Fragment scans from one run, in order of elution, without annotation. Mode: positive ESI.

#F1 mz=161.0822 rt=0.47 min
68.0500 39
69.0453 8
93.0452 61
95.0610 24
96.0448 23
119.0606 26
120.0557 85
121.0637 30
134.0714 19
161.0822 100

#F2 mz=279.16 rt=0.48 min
72.0980 4
149.0234 100
219.0572 6

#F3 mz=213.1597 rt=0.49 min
70.0657 7
88.0762 100
149.1797 7
213.1606 9

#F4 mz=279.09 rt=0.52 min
79.8833 4
131.0108 5
143.8969 5
149.0234 100
279.0929 22

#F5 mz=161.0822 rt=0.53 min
68.0502 31
79.0295 9
93.0452 74
95.0609 10
96.0448 21
119.0607 21
120.0559 93
121.0637 29
134.0714 19
161.0824 100

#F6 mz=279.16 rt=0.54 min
57.0707 5
149.0233 100
219.0574 7

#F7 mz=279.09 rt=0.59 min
149.0233 100
219.0567 9
223.0084 4
226.9105 5
263.8632 5
279.0931 25

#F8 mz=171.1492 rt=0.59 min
72.0450 78
83.0860 26
89.0714 100
115.8469 6
171.1490 61

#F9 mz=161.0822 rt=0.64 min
54.0345 15
68.0501 37
93.0451 70
95.0609 18
96.0447 23
119.0604 18
120.0559 92
121.0638 29
134.0714 16
161.0824 100

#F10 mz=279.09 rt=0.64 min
71.0862 4
96.0321 4
149.0233 100
183.2332 4
194.7967 4
214.2637 3
219.0565 6
279.0935 35

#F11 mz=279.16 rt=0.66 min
85.0965 4
149.0233 100
165.9376 4

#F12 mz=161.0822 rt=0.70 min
54.0345 10
68.0500 32
93.0451 68
95.0609 24
96.0447 13
119.0606 14
120.0558 73
121.0638 27
134.0714 11
161.0824 100

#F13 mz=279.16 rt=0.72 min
119.8381 5
149.0234 100
218.8679 5

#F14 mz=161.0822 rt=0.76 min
68.0501 30
79.0296 14
93.0450 60
95.0606 18
96.0449 26
119.0606 23
120.0558 82
121.0639 26
134.0712 19
161.0821 100

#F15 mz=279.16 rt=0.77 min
71.0860 3
149.0234 100
264.3005 4

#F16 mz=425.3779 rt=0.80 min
63.8859 15
63.8894 100
377.0954 6
382.8403 6

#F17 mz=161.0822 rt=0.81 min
68.0499 30
79.0294 20
93.0449 50
95.0605 13
96.0445 17
119.0603 15
120.0555 81
121.0634 44
134.0710 20
161.0817 100

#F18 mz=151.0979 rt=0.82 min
67.0297 12
68.0501 11
69.0453 14
83.0608 9
109.0765 15
110.0716 50
111.0794 78
124.0870 16
134.0712 13
151.0976 100

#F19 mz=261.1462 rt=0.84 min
57.9355 13
154.9469 27
156.9623 12
172.9575 7
174.9515 13
184.9395 8
192.9621 100
193.9710 30
209.8757 11
237.9598 10

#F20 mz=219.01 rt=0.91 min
61.0114 24
134.9561 43
150.9510 28
152.9665 19
157.0109 62
158.0136 11
159.0065 100
178.9461 8
192.9619 48
219.0097 11

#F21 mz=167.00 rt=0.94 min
61.0113 27
79.0217 31
116.9094 11
134.9197 52
139.0001 17
141.0161 17
142.9669 45
143.9670 14
152.9302 13
157.0109 100

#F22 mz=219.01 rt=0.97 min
61.0113 23
90.0554 19
134.9562 25
150.9510 24
152.9663 8
157.0109 61
158.0138 14
159.0065 100
192.9620 45
219.0097 8

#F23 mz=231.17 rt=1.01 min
55.0549 5
61.0113 2
85.9802 11
96.0810 2
101.0600 4
114.0916 100
115.0950 3
131.1180 19
213.1596 10
214.1439 5

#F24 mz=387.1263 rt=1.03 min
61.0112 1
96.0184 1
151.0362 6
193.2433 1
203.0524 8
209.0780 2
224.0652 23
225.0731 15
315.7261 1
387.1257 100

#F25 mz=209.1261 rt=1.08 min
134.9196 13
152.9299 5
167.9170 5
167.9533 14
184.9688 13
185.9277 41
185.9641 22
186.9284 14
203.9383 100
209.1262 73

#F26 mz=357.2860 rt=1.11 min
96.0811 16
114.0915 95
131.1179 30
209.1648 26
227.1752 100
244.2017 53
322.2485 10
339.2752 13
340.2587 30
357.2856 43

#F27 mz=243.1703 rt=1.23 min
84.9600 3
85.0652 37
113.0599 28
114.0915 100
115.0948 3
131.1179 13
208.1326 2

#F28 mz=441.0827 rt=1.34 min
65.0512 11
96.0186 3
169.0473 9
187.0029 22
253.0685 5
277.0673 4
293.0618 4
331.0446 13
362.0959 12
441.0821 100

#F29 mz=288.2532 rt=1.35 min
62.0607 13
63.9972 9
69.0704 9
85.0652 6
102.0916 100
123.1169 4
128.1071 4
184.1697 3
202.1800 20
288.2531 33

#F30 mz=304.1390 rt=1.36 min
69.0340 14
69.0704 24
71.0861 14
85.0288 79
97.0287 51
109.0287 16
114.0917 21
142.0862 100
184.0966 96
208.0967 18

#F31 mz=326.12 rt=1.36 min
64.9792 15
64.9828 9
68.0977 4
89.0601 38
152.1717 4
153.0186 5
163.0392 8
174.0966 4
326.1215 100

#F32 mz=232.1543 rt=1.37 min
55.0550 5
69.0705 4
96.0812 5
101.0600 5
114.0916 100
115.0758 4
115.0950 4
132.1019 18
214.1437 23

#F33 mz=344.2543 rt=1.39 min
89.0601 5
96.0811 6
114.0915 100
131.1180 15
214.1433 3
227.1752 32
228.1591 13
244.2019 11
326.2440 15
327.2263 10

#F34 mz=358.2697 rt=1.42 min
96.0811 9
114.0915 100
131.1178 8
132.1016 7
227.1752 39
228.1592 49
245.1857 17
340.2584 8
341.2419 12
358.2693 13

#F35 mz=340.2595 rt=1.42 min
69.0705 16
96.0811 80
113.1075 27
114.0915 96
209.1647 100
226.1912 15
227.1752 51
228.1582 10
322.2484 30
340.2575 57

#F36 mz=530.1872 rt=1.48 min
83.0496 18
85.0290 10
93.0341 10
109.0286 26
111.0444 20
121.0286 66
127.0391 9
139.0390 100
157.0498 10
223.0610 4

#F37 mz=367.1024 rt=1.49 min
69.0341 14
81.0341 16
83.0496 29
85.0288 11
93.0338 12
109.0286 16
111.0443 36
121.0285 100
127.0388 10
139.0389 36

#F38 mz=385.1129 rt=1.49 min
55.0549 11
67.0548 16
83.0496 38
85.0288 21
93.0340 22
109.0286 6
111.0444 63
121.0288 28
127.0392 7
139.0390 100

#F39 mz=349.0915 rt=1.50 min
65.0393 4
69.0339 4
81.0339 10
83.0496 18
93.0338 11
109.0286 19
111.0442 13
121.0285 100
137.0232 13
139.0389 38

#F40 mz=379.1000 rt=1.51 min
163.0384 6
185.0420 100
217.0474 23
224.0708 5
300.9935 5
306.9206 4
379.1000 16

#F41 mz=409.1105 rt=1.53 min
145.0281 17
177.0544 62
185.0418 100
195.0755 15
225.8872 22
233.2680 15
247.0576 21
300.1975 15
326.0018 16
409.1086 78

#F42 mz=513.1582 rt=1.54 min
127.0709 1
190.1900 2
474.6546 2
513.1573 100

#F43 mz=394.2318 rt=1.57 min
266.1836 28
267.1872 2
377.2057 2
394.2312 100

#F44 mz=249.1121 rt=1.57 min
129.0697 22
131.0855 41
159.0803 83
161.0960 28
187.0751 63
188.9242 29
189.0906 29
204.0782 35
231.1010 24
249.1117 100

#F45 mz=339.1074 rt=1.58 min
63.9404 4
63.9442 5
69.0341 5
81.0340 16
85.0287 5
109.0286 8
145.0284 41
177.0546 100
178.0585 4
194.9954 4

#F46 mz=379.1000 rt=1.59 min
63.8882 18
68.0283 15
101.0218 14
147.0444 16
180.9625 16
379.0990 100

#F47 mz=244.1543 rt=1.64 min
85.0653 70
113.0599 41
114.0915 100
115.0948 4
132.1020 18
166.9955 3
185.0056 3

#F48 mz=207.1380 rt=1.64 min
95.0859 100
107.0857 22
119.0857 28
123.0806 69
147.1168 29
149.0961 61
161.1324 23
184.9693 40
189.1275 37
207.1377 38

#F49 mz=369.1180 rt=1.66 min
117.0343 3
139.0388 18
145.0284 42
175.0388 3
177.0546 100
178.0581 4
207.0656 2

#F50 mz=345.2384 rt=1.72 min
69.0704 4
96.0812 7
114.0915 100
132.1019 17
137.0595 4
214.1437 3
227.1752 7
228.1592 56
245.1858 13
327.2278 17

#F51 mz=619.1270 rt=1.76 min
64.0085 6
64.0123 7
185.0423 3
229.0693 8
317.0840 100
318.0848 6
324.0235 13
325.0311 6
619.1259 17

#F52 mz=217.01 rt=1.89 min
61.0113 12
79.0216 2
114.0916 11
115.0948 12
139.0002 7
157.0109 100
174.9850 3

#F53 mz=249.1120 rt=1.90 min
129.0699 20
131.0854 31
157.0645 18
159.0804 77
161.0959 24
187.0755 47
189.0913 27
204.0779 38
231.1012 29
249.1117 100

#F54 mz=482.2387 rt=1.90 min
105.0702 6
133.0648 7
151.0754 5
165.0909 7
167.0702 12
177.0546 7
193.0859 100
194.0893 7
211.0964 74
212.0997 6

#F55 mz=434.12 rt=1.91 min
283.0598 100
284.0634 36
309.0750 19
313.0703 77
314.0737 30
323.0909 23
337.0703 30
338.0738 14
349.0704 15
361.0704 11

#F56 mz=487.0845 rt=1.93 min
135.0441 18
163.0389 33
185.0420 98
324.0238 100
325.0303 37
366.9893 36
367.9923 5
384.9999 9
403.0109 5
487.0841 25

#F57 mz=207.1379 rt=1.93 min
85.0289 100
109.1014 19
121.1012 10
123.1170 74
125.0597 9
147.1168 12
149.0961 18
184.9692 17
189.1272 14
207.1378 30

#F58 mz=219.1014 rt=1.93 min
129.0698 14
131.0857 26
157.0647 16
159.0067 21
159.0805 29
169.0644 14
174.0675 44
189.0910 100
201.0909 35
219.1013 38

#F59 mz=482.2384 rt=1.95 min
105.0700 5
133.0650 6
151.0754 5
165.0908 6
167.0701 11
177.0545 8
193.0859 100
194.0895 6
211.0964 76
212.1000 5

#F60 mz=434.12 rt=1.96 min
283.0599 81
284.0638 34
309.0747 11
313.0706 100
314.0740 38
323.0908 25
337.0706 30
338.0742 14
379.0813 14
397.0912 15

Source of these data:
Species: Euphorbiaceae
Instrument: Q-Exactive Plus
Preparation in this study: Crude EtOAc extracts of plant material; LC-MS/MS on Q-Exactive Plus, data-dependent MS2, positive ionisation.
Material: plant crude extract
Extract: ethyl acetate
Method: Q-Exactive Plus, ddMS2, positive mode
Setting: New Caledonia
Project: New Caledonian Euphorbiaceae part2
Accession: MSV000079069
